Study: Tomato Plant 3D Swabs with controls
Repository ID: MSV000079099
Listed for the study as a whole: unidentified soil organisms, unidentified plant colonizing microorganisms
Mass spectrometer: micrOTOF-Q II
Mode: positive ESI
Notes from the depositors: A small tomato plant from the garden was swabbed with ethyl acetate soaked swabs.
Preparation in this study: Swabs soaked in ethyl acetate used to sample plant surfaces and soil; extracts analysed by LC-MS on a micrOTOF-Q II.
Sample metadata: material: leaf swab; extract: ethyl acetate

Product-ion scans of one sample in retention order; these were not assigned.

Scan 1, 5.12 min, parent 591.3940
mz = [136.112,150.131,212.119,282.143,329.099,335.174,477.321,478.317,479.271,480.265,481.257,517.321,520.261,529.451,549.303,587.378,588.384,589.403,591.389];
I = [15.6,6.6,3.0,3.9,2.7,3.2,4.3,3.2,26.3,9.0,3.3,7.2,3.2,4.3,6.5,7.6,3.9,9.4,100.0];

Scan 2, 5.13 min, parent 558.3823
mz = [163.114,190.128,208.136,218.116,236.131,252.126,254.141,276.122,303.158,305.172,306.174,334.128,336.142,386.231,387.238,388.247,389.247,391.280,392.283,393.291,443.281,446.252,447.262,448.266,449.269,498.358,499.354,500.371,501.377,519.315,554.370,554.865,555.384,555.872,556.415,558.375];
I = [3.0,8.5,4.6,3.8,12.9,7.3,16.0,7.0,8.3,13.2,2.5,2.9,5.1,10.2,3.9,55.2,11.1,15.1,5.5,2.5,3.0,6.7,2.3,52.3,8.9,11.2,4.5,100.0,21.5,2.9,3.7,6.8,15.3,4.8,3.4,32.4];

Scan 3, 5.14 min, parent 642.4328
mz = [189.134,278.134,280.154,293.178,317.183,318.194,335.199,336.202,365.197,369.223,387.242,388.246,389.246,417.310,469.303,472.267,474.284,477.317,478.324,479.330,524.356,529.317,532.279,581.424,582.421,584.391,586.407,639.434,640.434,640.911];
I = [3.9,2.8,4.5,4.5,9.7,5.1,13.0,3.7,3.6,3.6,2.8,4.9,2.3,3.2,3.6,4.1,3.8,100.0,30.2,5.2,2.5,5.4,2.4,3.6,2.4,8.0,3.7,7.0,6.1,3.3];

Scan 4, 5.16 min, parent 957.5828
mz = [164.118,259.171,301.181,329.228,369.206,371.231,378.184,399.212,443.247,444.245,474.239,477.333,497.352,503.389,561.382,583.345,585.376,631.407,661.418,677.404,678.394,679.398,703.418,704.422,730.876,733.118,775.548,858.499,887.663,888.670,901.513,953.576,954.582,955.595,957.595];
I = [6.3,10.6,6.6,5.3,6.0,4.7,5.3,4.1,18.4,5.7,3.9,10.1,5.3,4.0,4.9,4.3,3.2,4.9,3.8,18.4,7.3,4.5,9.1,5.6,5.7,6.1,8.0,3.4,7.9,8.6,5.2,37.7,32.5,100.0,33.8];

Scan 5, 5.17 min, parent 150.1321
mz = [120.082,134.098,135.106,136.108,150.130];
I = [3.5,9.5,45.1,6.0,100.0];

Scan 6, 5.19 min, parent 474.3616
mz = [171.068,248.094,249.066,250.107,253.065,273.010,305.133,306.137,360.213,361.196,362.226,363.233,364.239,365.198,413.270,414.261,417.266,418.261,419.272,431.332,471.367,472.341,472.483,474.357];
I = [1.8,1.3,3.6,3.9,0.8,0.8,14.4,1.7,4.8,23.4,20.9,4.7,1.4,3.9,1.3,1.6,3.3,1.8,1.1,0.5,2.2,10.6,1.6,100.0];

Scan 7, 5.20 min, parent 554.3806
mz = [150.128,151.132,165.096,275.128,296.298,311.302,312.300,391.286,413.269,414.274,443.298,446.254,495.303,496.311,514.299,550.623,551.342,551.632,552.351,554.374];
I = [3.3,3.2,3.3,2.9,2.8,2.2,4.3,16.7,4.2,2.0,8.6,3.9,5.5,3.3,2.6,6.4,5.9,17.8,4.4,100.0];

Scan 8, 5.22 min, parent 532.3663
mz = [111.084,193.085,305.130,345.181,361.196,362.192,363.217,393.300,401.215,417.259,457.289,458.310,473.325,474.329,495.299,496.305,513.299,528.431,529.391,530.410,532.360];
I = [2.5,2.6,5.0,1.9,18.5,2.5,2.6,2.3,7.9,12.5,3.8,1.9,6.3,2.4,89.6,13.7,4.4,2.1,5.2,2.4,100.0];

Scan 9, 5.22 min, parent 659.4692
mz = [150.130,201.131,228.142,229.132,246.154,247.143,248.145,256.139,265.142,269.146,274.146,275.150,292.159,293.163,310.169,311.171,314.137,334.168,374.159,375.160,403.213,426.261,427.266,434.182,486.285,487.288,488.305,538.386,539.386,546.306,547.313,548.317,577.455,598.409,599.415,600.414];
I = [6.8,4.7,19.4,4.9,39.5,8.3,5.2,12.1,7.4,4.8,57.6,8.0,71.1,9.9,31.0,7.2,19.1,8.0,40.6,11.4,5.8,48.9,12.9,8.0,85.6,25.3,7.4,39.0,11.7,46.2,9.1,6.7,7.5,100.0,50.5,15.5];

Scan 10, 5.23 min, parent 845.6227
mz = [207.104,235.107,251.096,261.076,279.092,280.092,297.098,305.176,319.084,365.200,391.279,392.282,413.269,418.306,449.214,450.213,477.331,478.327,491.227,506.271,509.228,561.343,562.344,572.386,618.393,619.376,621.356,673.469,674.473,733.486,734.498,785.585,786.600,842.641,843.646,845.617];
I = [15.1,8.7,4.9,5.3,19.9,4.7,9.2,9.6,5.2,4.8,10.5,5.8,7.3,5.3,16.4,5.5,12.0,8.2,5.0,5.4,5.7,15.6,11.1,6.0,5.7,4.8,8.7,26.7,8.1,19.4,8.1,31.2,14.3,13.2,7.1,100.0];

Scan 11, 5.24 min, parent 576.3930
mz = [248.132,249.136,266.140,267.147,400.248,401.253,460.268,461.270,462.281,512.371,513.376,514.380,572.393,573.398,574.402];
I = [4.8,2.6,4.2,3.3,4.5,4.1,7.6,10.2,2.1,4.1,11.1,2.4,33.3,100.0,29.6];

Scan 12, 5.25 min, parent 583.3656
mz = [135.102,212.116,219.182,281.177,401.197,402.213,467.238,515.338,579.412,580.391,581.391,581.703];
I = [10.6,32.4,10.4,13.0,100.0,10.4,9.0,9.5,8.8,67.1,23.3,9.5];

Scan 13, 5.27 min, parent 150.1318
mz = [120.080,134.096,135.105,136.107,150.129];
I = [2.9,9.9,51.8,5.0,100.0];

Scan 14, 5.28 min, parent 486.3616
mz = [262.107,374.233,375.237,376.241,445.324,482.291,483.293,484.334,486.358];
I = [3.8,28.1,5.8,1.7,1.8,1.2,4.1,0.7,100.0];

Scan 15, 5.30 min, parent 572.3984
mz = [150.129,151.132,152.145,202.124,220.136,247.109,248.130,260.168,266.145,288.124,317.167,331.234,332.217,348.141,391.293,400.249,401.252,446.336,460.264,461.287,462.300,512.369,513.377,514.368,569.401,572.395];
I = [100.0,13.3,2.3,8.8,2.6,2.4,11.4,2.3,4.1,5.2,3.1,3.3,2.1,4.8,2.2,18.6,6.2,2.2,15.6,4.8,2.5,9.8,5.5,2.5,4.0,67.1];

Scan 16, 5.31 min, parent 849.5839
mz = [205.086,207.101,235.104,261.077,279.087,280.094,291.119,297.098,298.104,305.174,309.143,391.283,431.180,432.182,449.217,481.287,510.237,561.338,562.344,621.345,622.369,673.455,674.476,675.471,733.481,734.483,735.490,736.502,777.566,785.590,786.593,787.595,791.486,845.611,846.614,847.613];
I = [7.4,8.7,10.5,5.9,23.0,11.7,7.5,9.5,8.4,5.9,8.7,8.7,39.8,6.2,18.8,11.5,6.6,28.1,15.1,7.8,9.1,30.7,22.8,10.4,23.0,22.4,6.9,6.8,6.3,41.3,37.4,14.7,14.9,89.4,100.0,57.5];

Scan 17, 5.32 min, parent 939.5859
mz = [222.155,256.170,277.218,282.152,283.142,284.156,300.157,302.177,328.152,374.162,383.246,392.174,393.152,432.166,481.282,486.345,487.371,501.324,521.274,526.299,544.279,597.357,656.406,657.417,725.544,762.313,768.544,769.539,818.395,828.556,829.596,880.657,881.674,882.680,937.555,939.592];
I = [22.7,45.3,23.3,28.5,19.2,36.0,55.2,30.2,61.6,65.1,22.1,30.8,34.9,26.7,56.4,20.3,19.8,22.1,18.0,17.4,44.8,17.4,53.5,52.3,25.6,22.7,59.9,46.5,23.3,48.3,30.8,100.0,33.1,26.7,32.6,53.5];

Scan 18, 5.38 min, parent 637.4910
mz = [150.130,151.133,212.124,313.183,314.189,347.291,397.275,398.282,618.373,634.432,635.453,637.486];
I = [100.0,16.5,2.3,31.3,4.3,2.1,22.4,7.2,2.2,4.9,3.6,22.6];

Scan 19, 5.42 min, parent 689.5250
mz = [150.141,205.088,233.079,251.092,252.101,267.185,269.100,279.156,308.154,325.168,338.160,347.149,348.137,368.208,407.175,423.182,450.294,463.239,464.223,499.331,505.345,516.324,519.297,520.303,571.394,574.343,576.354,579.313,580.337,610.469,631.422,632.438,633.441,669.448,686.482,687.493];
I = [24.0,25.9,15.3,100.0,21.3,12.2,33.0,10.4,8.9,36.1,10.0,18.2,17.3,10.2,23.7,10.6,8.9,10.2,9.8,8.6,8.9,25.1,46.6,21.7,12.4,11.1,29.5,38.1,28.6,20.0,91.4,55.4,10.2,17.3,33.9,19.7];

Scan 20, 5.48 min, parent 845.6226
mz = [161.090,189.099,207.104,217.087,233.087,235.095,251.095,261.079,279.090,280.094,297.098,298.104,425.363,426.379,449.216,509.244,561.341,562.345,618.392,619.402,621.362,673.457,674.473,675.478,730.529,733.492,734.498,785.590,786.598,787.594,788.629,815.552,841.628,842.651,843.648,845.613];
I = [3.3,2.9,3.9,3.4,3.6,5.0,9.9,5.9,24.2,6.1,11.3,3.4,7.5,4.3,9.0,2.5,10.3,6.1,3.2,2.9,6.4,21.6,7.0,2.6,3.3,22.0,5.4,30.7,12.4,4.1,2.6,3.0,3.0,17.5,7.9,100.0];

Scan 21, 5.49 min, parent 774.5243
mz = [150.127,231.101,240.136,258.150,260.164,270.155,271.157,277.104,286.145,288.159,295.120,305.165,316.158,332.148,334.170,335.176,352.184,381.331,384.219,390.228,430.220,490.235,540.325,542.344,543.344,600.348,602.363,603.372,654.471,662.374,712.480,713.483,714.493,715.499,772.510,774.515];
I = [25.2,7.9,11.1,7.7,20.9,12.4,8.4,19.8,9.7,21.4,18.4,7.6,11.3,8.5,29.5,12.9,9.3,9.2,9.0,10.4,12.0,10.1,7.7,15.4,11.2,10.1,24.2,16.2,15.4,8.0,17.3,9.7,41.2,15.0,35.4,100.0];

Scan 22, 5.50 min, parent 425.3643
mz = [407.294,423.326];
I = [4.7,100.0];

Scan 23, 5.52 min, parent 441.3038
mz = [367.247,381.251,421.290,428.733,437.323,438.326,439.339];
I = [4.0,7.7,5.5,4.6,40.3,100.0,49.9];

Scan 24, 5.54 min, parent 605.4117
mz = [133.064,150.127,151.076,161.061,163.076,179.072,189.054,197.082,207.067,208.070,225.078,226.083,263.128,281.139,282.150,299.150,321.131,322.133,347.218,377.194,378.191,381.154,433.256,434.262,435.264,489.315,490.312,491.314,493.277,494.277,495.286,545.380,546.384,547.388,602.438,603.442];
I = [4.9,6.0,3.6,14.1,2.9,12.1,6.8,4.2,28.3,2.7,68.0,11.0,2.3,9.7,2.2,6.7,12.0,2.5,2.9,5.0,8.8,5.4,65.2,16.9,3.5,8.8,20.2,8.7,55.4,12.6,5.6,100.0,38.1,8.1,60.1,42.1];

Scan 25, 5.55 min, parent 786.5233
mz = [254.152,255.143,256.165,272.165,273.154,282.150,283.152,284.163,300.161,301.161,305.147,310.139,318.170,319.166,328.155,329.154,346.166,347.164,364.174,365.177,442.215,502.234,554.336,555.348,558.301,614.360,615.366,666.467,667.462,670.432,674.386,675.392,705.536,726.483,727.502,728.498];
I = [18.9,6.9,5.3,22.8,5.8,22.5,7.5,6.7,39.0,8.4,8.1,8.2,29.9,7.8,16.1,5.5,68.3,16.2,21.4,9.4,12.7,12.7,47.2,12.5,7.1,41.9,16.0,29.2,18.1,8.0,11.1,7.1,10.6,100.0,57.8,19.3];

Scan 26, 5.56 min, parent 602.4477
mz = [150.129,151.132,161.060,165.053,179.071,197.081,207.068,212.118,225.077,226.083,281.138,321.132,337.201,360.175,376.171,377.189,378.184,379.196,381.151,389.271,432.250,433.256,434.257,435.243,488.299,489.320,490.312,491.320,492.323,493.276,494.283,502.724,545.376,546.380,599.406,600.420];
I = [5.6,4.3,8.5,3.2,20.9,5.7,27.2,3.8,52.8,3.5,9.9,9.1,4.6,4.2,5.7,7.3,32.1,5.1,8.3,3.6,3.5,56.1,7.0,3.1,25.0,10.1,100.0,20.4,4.0,50.7,7.0,3.5,83.7,16.8,5.0,40.4];

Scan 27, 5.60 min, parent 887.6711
mz = [212.120,315.211,352.191,376.175,391.294,405.163,421.146,439.152,455.312,464.285,474.338,477.209,495.223,519.364,533.266,534.282,549.205,551.278,552.288,553.321,589.331,607.345,645.384,646.399,663.404,664.407,665.414,685.416,702.471,716.440,775.533,776.542,777.130,777.538,829.568,885.577];
I = [23.4,8.0,8.0,6.9,6.5,7.5,10.6,10.8,12.3,10.1,7.1,13.6,9.5,12.1,46.7,7.1,7.7,42.2,21.9,6.5,7.8,6.2,24.9,12.0,83.0,25.8,11.2,9.5,9.2,11.0,100.0,71.7,8.0,33.3,7.8,13.8];

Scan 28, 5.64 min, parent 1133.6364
mz = [321.142,343.228,393.204,520.260,521.262,522.266,582.290,592.299,664.334,691.352,719.388,735.414,763.411,764.413,791.400,844.481,890.475,891.478,892.487,934.493,953.499,962.511,963.512,964.530,990.532,991.522,1034.551,1061.561,1062.561,1063.580,1077.556,1089.603,1090.591,1091.592,1105.643,1106.630];
I = [12.4,12.2,13.5,64.7,19.7,13.7,17.2,51.7,23.1,47.9,14.9,19.9,36.3,33.6,19.7,12.6,47.1,17.0,22.3,33.6,12.0,75.2,29.4,13.7,18.5,14.5,26.5,100.0,68.9,16.4,15.8,43.7,20.2,15.8,15.5,15.6];

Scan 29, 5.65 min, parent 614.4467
mz = [334.130,372.181,390.189,391.193,428.243,446.251,502.313,503.318,504.322,614.438];
I = [1.4,1.8,11.6,2.0,1.2,1.7,45.8,12.9,1.9,100.0];

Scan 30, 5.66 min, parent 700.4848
mz = [150.122,229.125,256.136,274.148,284.123,292.163,302.134,306.194,317.173,319.132,320.148,322.154,347.199,349.212,353.262,375.194,376.172,377.176,416.202,417.215,431.251,459.317,460.321,487.309,528.328,529.325,567.360,588.349,589.378,590.380,604.391,640.451,641.464,697.484,698.518,700.475];
I = [9.9,6.6,10.3,8.6,5.9,6.0,10.9,4.3,6.7,6.2,27.3,3.7,6.9,5.0,4.0,9.5,10.2,5.2,14.1,8.2,9.2,27.5,11.2,7.3,29.7,13.8,6.0,20.5,40.7,10.2,6.0,31.3,10.5,4.2,4.0,100.0];
